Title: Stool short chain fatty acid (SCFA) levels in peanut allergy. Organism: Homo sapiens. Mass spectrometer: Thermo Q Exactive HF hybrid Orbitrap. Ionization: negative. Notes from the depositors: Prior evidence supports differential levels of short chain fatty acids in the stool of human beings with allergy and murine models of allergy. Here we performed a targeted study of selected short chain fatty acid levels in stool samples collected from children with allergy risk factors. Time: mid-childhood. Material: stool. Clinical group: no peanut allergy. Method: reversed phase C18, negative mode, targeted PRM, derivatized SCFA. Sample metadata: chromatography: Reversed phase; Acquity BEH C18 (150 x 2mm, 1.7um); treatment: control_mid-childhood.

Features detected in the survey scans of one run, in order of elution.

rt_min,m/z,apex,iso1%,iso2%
9.02,174.9967,2.2e4,-,-
9.02,322.8873,1.6e4,-,-
9.02,181.0159,1.1e4,-,-
9.02,324.8593,9.0e3,-,-
9.02,243.0111,6.3e3,-,-
9.02,249.9051,5.0e3,-,-
9.02,391.8974,4.8e3,-,-
9.03,235.9907,1.5e4,-,-
9.03,250.8877,8.8e3,-,-
9.03,344.9796,2.9e4,-,-
9.03,214.0185,1.6e4,-,-
9.03,183.9127,6.3e3,-,-
9.03,366.9313,6.2e3,-,-
9.03,280.9835,5.8e3,-,-
9.04,458.8627,6.2e3,-,-
9.05,295.8822,7.4e3,-,-
9.05,421.8430,5.4e3,-,-
9.05,272.9447,5.0e3,-,-
9.05,438.8748,7.5e3,-,-
9.05,235.9952,6.6e3,-,-
9.05,228.9636,5.5e3,-,-
9.05,231.9556,4.9e3,-,-
9.06,182.9212,2.5e4,-,-
9.06,471.2432,1.2e4,-,-
9.06,363.8894,5.1e3,-,-
9.06,237.9077,4.9e3,-,-
9.06,339.9118,8.1e3,-,-
9.06,255.8224,6.1e3,-,-
9.07,205.8395,2.6e4,-,-
9.07,213.9037,4.8e3,-,-
9.07,393.1727,1.1e4,-,-
9.07,164.0459,9.3e3,-,-
9.07,218.9633,6.7e3,-,-
9.08,277.9146,1.6e4,-,-
9.08,456.8798,4.7e3,-,-
9.08,278.9715,4.8e3,-,-
9.09,464.1180,7.4e3,-,-
9.09,193.9319,6.6e3,-,-
9.09,290.9496,5.4e3,-,-
9.10,470.1439,1.1e4,-,-
9.10,437.0990,7.6e3,-,-
9.10,334.8811,6.4e3,-,-
9.10,254.9419,5.0e3,-,-
9.10,345.8648,5.0e3,-,-
9.10,275.8801,2.7e4,-,-
9.10,174.9136,1.9e4,-,-
9.10,332.9228,9.3e3,-,-
9.10,435.8949,5.1e3,-,-
9.10,298.8878,4.9e3,-,-
9.10,363.8764,4.8e3,-,-
9.11,262.9121,2.8e4,-,-
9.11,207.8366,2.6e4,-,-
9.11,235.8606,1.3e4,-,-
9.11,180.9288,9.2e3,-,-
9.11,339.9114,8.3e3,-,-
9.11,237.9078,5.9e3,-,-
9.11,400.9100,5.3e3,-,-
9.11,287.9060,8.5e3,-,-
9.11,186.9336,7.0e3,-,-
9.11,389.8926,6.4e3,-,-
9.11,344.0497,6.1e3,-,-
9.11,284.9324,4.9e3,-,-
9.12,301.9187,2.4e4,-,-
9.12,174.9153,1.9e4,-,-
9.12,196.9467,7.9e3,-,-
9.12,442.1491,7.4e3,-,-
9.12,265.1483,5.0e3,-,-
9.12,173.9257,2.0e4,-,-
9.12,429.8603,1.1e4,-,-
9.12,313.1486,6.7e3,-,-
9.12,280.1314,5.9e3,-,-
9.12,181.9372,5.4e3,-,-
9.12,342.0519,1.0e4,-,-
9.12,433.8375,5.0e3,-,-
9.12,168.9197,4.7e3,-,-
9.13,361.8729,2.0e4,-,-
9.13,174.9969,2.0e4,-,-
9.13,376.9045,7.5e3,-,-
9.13,189.9207,5.9e3,-,-
9.13,222.8859,4.9e3,-,-
9.13,156.9869,4.9e3,-,-
9.13,166.9262,1.9e4,-,-
9.13,181.0161,9.4e3,-,-
9.13,307.1506,9.2e3,-,-
9.13,155.0307,7.3e3,-,-
9.14,222.0520,2.2e4,-,-
9.15,209.0851,1.3e4,-,-
9.15,174.9977,1.6e4,-,-
9.15,151.0393,1.4e4,-,-
9.15,497.0624,9.6e3,-,-
9.15,481.8776,6.3e3,-,-
9.15,354.8962,5.9e3,-,-
9.15,318.9527,5.7e3,-,-
9.16,461.1438,2.1e4,17,-
9.16,499.1707,1.1e4,-,-
9.16,309.8570,1.0e4,-,-
9.16,476.1182,7.0e3,-,-
9.16,411.8557,6.1e3,-,-
9.16,392.8471,5.2e3,-,-
9.17,416.1354,2.2e4,-,-
9.17,437.1199,1.0e4,-,-
9.17,191.0710,8.1e3,-,-
9.17,489.8718,6.1e3,-,-
9.17,272.9446,6.1e3,-,-
9.17,342.8254,5.9e3,-,-
9.17,413.1226,7.0e3,-,-
9.17,343.8942,5.1e3,-,-
9.17,185.1178,4.9e3,-,-
9.18,293.8853,1.7e4,-,-
9.18,164.9284,1.4e4,-,-
9.18,442.8948,1.2e4,-,-
9.18,495.0645,1.0e4,-,-
9.18,196.9216,9.6e3,-,-
9.18,163.8968,1.2e4,-,-
9.18,261.8512,9.3e3,-,-
9.18,152.0346,8.7e3,-,-
9.18,350.0976,7.2e3,-,-
9.18,326.8550,5.8e3,-,-
9.18,418.8467,5.4e3,-,-
9.18,314.8745,4.8e3,-,-
9.19,237.1014,8.8e3,-,-
9.19,211.0974,5.7e3,-,-
9.19,156.9869,5.7e3,-,-
9.19,332.9953,5.5e3,-,-
9.19,304.0920,5.6e3,-,-
9.20,368.8903,2.5e4,-,-
9.20,172.9820,6.6e3,-,-
9.20,320.8915,5.6e3,-,-
9.20,235.8619,1.6e4,-,-
9.20,273.9238,9.4e3,-,-
9.20,244.9398,7.5e3,-,-
9.20,207.8778,6.1e3,-,-
9.20,207.9759,5.7e3,-,-
9.20,238.1083,5.2e3,-,-
9.21,401.9262,1.3e4,-,-
9.21,447.9102,7.1e3,-,-
9.21,339.2005,7.0e3,-,-
9.22,311.1693,2.0e4,-,-
9.22,352.9200,9.4e3,-,-
9.22,381.0726,8.7e3,-,-
9.22,427.0781,1.4e4,-,-
9.24,362.8762,2.8e4,-,-
9.24,259.9097,2.0e4,-,-
9.24,420.9076,1.7e4,-,-
9.25,415.0739,2.9e4,-,-
9.26,257.9194,2.4e4,-,-
9.27,174.9962,2.5e4,-,-
9.27,334.1865,2.3e4,-,-
9.28,289.1540,2.5e4,-,-
9.28,382.0521,2.4e4,-,-
9.29,385.0912,2.6e4,-,-
9.29,226.9180,1.7e4,-,-
9.29,443.8662,2.4e4,-,-
9.29,186.9290,2.2e4,-,-
9.29,154.9898,1.7e4,-,-
9.29,379.0487,1.5e4,-,-
9.29,283.9137,1.4e4,-,-
9.30,178.8149,2.5e4,-,-
9.30,286.9086,2.1e4,-,-
9.30,223.9019,1.2e4,-,-
9.30,164.9282,1.9e4,-,-
9.30,181.9314,1.7e4,-,-
9.30,395.9092,1.5e4,-,-
9.30,252.9969,1.3e4,-,-
9.30,166.9072,1.0e4,-,-
9.30,363.8763,5.8e3,-,-
9.31,341.0455,1.5e4,-,-
9.31,226.1106,1.0e4,-,-
9.31,191.0710,8.2e3,-,-
9.31,365.1410,6.8e3,-,-
9.31,168.0296,1.8e4,-,-
9.31,182.9210,1.6e4,-,-
9.31,370.8872,1.5e4,-,-
9.31,266.9243,1.4e4,-,-
9.31,343.0431,1.2e4,-,-
9.31,388.8745,1.0e4,-,-
9.31,282.1100,9.2e3,-,-
9.31,248.9189,8.6e3,-,-
9.31,462.8797,8.2e3,-,-
9.31,273.9238,8.0e3,-,-
9.31,193.9263,7.4e3,-,-
9.32,166.9261,1.9e4,-,-
9.32,248.9000,1.2e4,-,-
9.32,343.8677,1.2e4,-,-
9.32,339.9122,1.2e4,-,-
9.32,199.8986,9.6e3,-,-
9.32,342.9480,8.9e3,-,-
9.32,174.0015,6.9e3,-,-
9.32,197.9228,6.8e3,-,-
9.32,304.0920,5.2e3,-,-
9.32,274.0783,1.4e4,-,-
9.32,332.9953,9.7e3,-,-
9.32,390.8752,9.4e3,-,-
9.32,344.9796,8.1e3,-,-
9.32,200.9329,7.5e3,-,-
9.32,226.9006,5.2e3,-,-
9.32,345.8647,4.9e3,-,-
9.33,442.8947,1.5e4,-,-
9.33,350.9244,9.2e3,-,-
9.33,212.0199,7.5e3,-,-
9.33,162.0190,1.0e4,-,-
9.33,430.8623,6.9e3,-,-
9.33,273.0845,6.5e3,-,-
9.33,273.1712,6.4e3,-,-
9.34,235.8619,1.4e4,-,-
9.34,214.0185,9.9e3,-,-
9.34,160.8413,8.4e3,-,-
9.34,327.8974,7.3e3,-,-
9.34,322.9047,6.1e3,-,-
9.34,218.9702,5.5e3,-,-
9.34,248.8872,1.1e4,-,-
9.34,323.9009,6.4e3,-,-
9.35,245.2294,1.6e4,-,-
9.35,267.8483,8.7e3,-,-
9.35,334.9933,5.4e3,-,-
9.35,232.9869,5.4e3,-,-
9.35,481.8775,7.5e3,-,-
9.35,168.0020,6.7e3,-,-
9.35,410.8786,5.3e3,-,-
9.35,210.9297,5.0e3,-,-
9.35,264.9097,4.7e3,-,-
9.36,182.9210,1.6e4,-,-
9.36,172.9366,1.6e4,-,-
9.36,411.8943,1.1e4,-,-
9.36,325.8627,8.2e3,-,-
9.36,271.9023,6.1e3,-,-
9.36,434.8738,5.3e3,-,-
9.36,185.0063,5.3e3,-,-
9.36,277.1847,5.2e3,-,-
9.36,456.8622,6.7e3,-,-
9.36,172.9820,6.3e3,-,-
9.36,163.8967,1.2e4,-,-
9.36,366.8882,6.2e3,-,-
9.36,489.8720,5.7e3,-,-
9.37,217.9281,2.3e4,-,-
9.37,215.9301,2.2e4,-,-
9.37,301.9187,2.0e4,-,-
9.37,375.8785,2.0e4,-,-
9.37,322.8873,1.4e4,-,-
9.37,226.1530,1.2e4,-,-
9.37,241.8826,1.1e4,-,-
9.37,164.0459,8.7e3,-,-
9.37,417.9258,8.6e3,-,-
9.37,379.2345,8.2e3,-,-
9.37,339.9116,7.8e3,-,-
9.37,180.9305,6.9e3,-,-
9.37,228.9636,6.3e3,-,-
9.37,382.9123,4.7e3,-,-
9.37,160.9754,1.3e4,-,-
9.37,488.8951,1.1e4,-,-
9.37,162.8384,8.4e3,-,-
9.37,333.8955,7.0e3,-,-
9.37,348.8597,5.9e3,-,-
9.37,267.8872,5.6e3,-,-
9.38,325.9069,6.6e3,-,-
9.38,284.9324,5.5e3,-,-
9.38,272.9447,5.1e3,-,-
9.38,205.8395,2.4e4,-,-
9.38,174.9968,2.2e4,-,-
9.38,265.8513,1.1e4,-,-
9.38,181.0161,1.0e4,-,-
9.38,300.9196,7.7e3,-,-
9.38,365.8900,7.0e3,-,-
9.38,187.8732,6.6e3,-,-
9.38,209.9188,5.6e3,-,-
9.38,327.1808,5.5e3,-,-
9.38,401.8831,5.0e3,-,-
9.38,199.0973,4.9e3,-,-
9.39,265.1483,7.9e3,-,-
9.39,339.9107,7.9e3,-,-
9.39,410.8132,5.4e3,-,-
9.39,265.9110,5.0e3,-,-
9.39,261.8512,8.6e3,-,-
9.39,411.0067,5.2e3,-,-
9.39,298.8749,4.8e3,-,-
9.40,368.8902,2.6e4,-,-
9.40,361.8729,2.2e4,-,-
9.40,182.9211,1.7e4,-,-
9.40,277.9146,1.5e4,-,-
9.40,476.0030,1.2e4,-,-
9.40,246.8864,1.2e4,-,-
9.40,305.9181,1.2e4,-,-
9.40,214.8920,1.0e4,-,-
9.40,428.9789,9.7e3,-,-
9.40,184.9182,8.6e3,-,-
9.40,250.8877,8.5e3,-,-
9.40,467.0553,8.0e3,-,-
9.40,461.0386,7.2e3,-,-
9.40,413.0047,7.0e3,-,-
9.40,263.8897,6.6e3,-,-
9.40,316.8750,6.3e3,-,-
9.40,430.9766,5.9e3,-,-
9.40,435.0445,5.7e3,-,-
9.40,172.9292,4.8e3,-,-
9.40,174.9148,2.1e4,-,-
9.40,332.0775,2.1e4,-,-
9.40,307.8565,1.7e4,-,-
9.40,235.8617,1.4e4,-,-
9.40,415.1129,1.4e4,-,-
9.40,399.9204,1.2e4,-,-
9.40,180.9294,9.9e3,-,-
9.40,273.9189,8.7e3,-,-
9.40,181.9170,7.9e3,-,-
9.40,466.9532,7.8e3,-,-
9.40,355.8558,6.9e3,-,-
9.40,395.0729,6.5e3,-,-
9.40,249.9194,6.1e3,-,-
9.40,242.8769,5.8e3,-,-
9.40,207.8779,5.7e3,-,-
9.40,453.9272,5.1e3,-,-
9.41,420.8420,2.6e4,21,-
9.41,464.9555,7.6e3,-,-
9.42,339.8851,1.1e4,-,-
9.42,168.9233,8.3e3,-,-
9.42,298.8878,5.5e3,-,-
9.42,489.8306,4.9e3,-,-
9.42,210.9297,4.9e3,-,-
9.42,221.9028,1.3e4,-,-
9.42,209.9351,1.2e4,-,-
9.42,182.8996,9.1e3,-,-
9.42,196.9216,8.3e3,-,-
9.42,339.9115,7.8e3,-,-
9.42,377.8445,5.4e3,-,-
9.42,363.8894,5.4e3,-,-
9.42,269.0857,1.0e4,-,-
9.42,191.9286,7.1e3,-,-
9.42,219.8625,5.9e3,-,-
9.42,326.8550,5.3e3,-,-
9.42,249.9051,4.8e3,-,-
9.43,253.9553,2.0e4,-,-
9.43,417.1173,1.8e4,-,-
9.43,209.8336,8.7e3,-,-
9.43,261.8927,7.0e3,-,-
9.43,226.9007,5.2e3,-,-
9.43,384.8632,5.2e3,-,-
9.43,343.8942,5.1e3,-,-
9.43,411.8555,5.1e3,-,-
9.44,207.8365,2.3e4,-,-
9.44,297.9012,1.9e4,-,-
9.44,182.9211,1.8e4,-,-
9.44,293.8853,1.3e4,-,-
9.44,191.9314,9.9e3,-,-
9.44,424.8190,9.4e3,-,-
9.44,199.8993,8.8e3,-,-
9.44,283.9473,6.1e3,-,-
9.44,164.9987,5.8e3,-,-
9.44,388.8919,1.0e4,-,-
9.44,495.8469,7.4e3,-,-
9.44,490.0975,1.8e4,26,-
9.44,459.1281,1.6e4,-,-
9.44,247.9239,1.6e4,-,-
9.44,339.2005,7.3e3,-,-
9.44,323.9388,6.0e3,-,-
9.44,276.9225,4.9e3,-,-
9.45,436.8779,1.5e4,-,-
9.45,325.9016,1.4e4,-,-
9.45,495.0894,1.2e4,-,-
9.45,463.0787,7.6e3,-,-
9.45,271.9251,7.5e3,-,-
9.45,300.0995,5.5e3,-,-
9.45,377.2736,4.8e3,-,-
9.45,189.0529,4.7e3,-,-
9.45,240.9111,1.3e4,-,-
9.45,222.9836,7.9e3,-,-
9.45,334.8811,6.6e3,-,-
9.45,165.8938,5.8e3,-,-
9.45,257.8194,5.6e3,-,-
9.45,362.9415,5.2e3,-,-
9.46,182.9213,1.5e4,-,-
9.46,488.8296,1.5e4,-,-
9.46,415.1380,1.2e4,-,-
9.46,320.9041,1.0e4,-,-
9.46,429.8603,8.9e3,-,-
9.46,186.9336,7.5e3,-,-
9.46,363.8701,7.4e3,-,-
9.46,214.0185,7.2e3,-,-
9.46,324.8827,6.6e3,-,-
9.46,152.9247,6.5e3,-,-
9.46,475.8605,6.4e3,-,-
9.46,174.9962,2.3e4,-,-
9.46,244.9856,1.6e4,-,-
9.46,235.9910,1.5e4,-,-
9.46,173.0814,1.2e4,-,-
9.46,181.0158,1.1e4,-,-
9.46,246.9653,1.1e4,-,-
9.46,369.9062,1.0e4,-,-
9.46,277.8771,9.7e3,-,-
9.46,314.9245,9.1e3,-,-
9.46,464.8793,7.9e3,-,-
9.46,365.8899,7.2e3,-,-
9.46,415.8674,6.8e3,-,-
9.46,198.9222,6.2e3,-,-
9.46,183.9127,5.0e3,-,-
9.47,296.8907,8.3e3,-,-
9.47,234.9344,7.8e3,-,-
9.47,172.8674,4.8e3,-,-
9.48,396.8918,1.7e4,-,-
9.48,255.9511,1.3e4,-,-
9.48,235.8638,1.1e4,-,-
9.48,339.9123,9.0e3,-,-
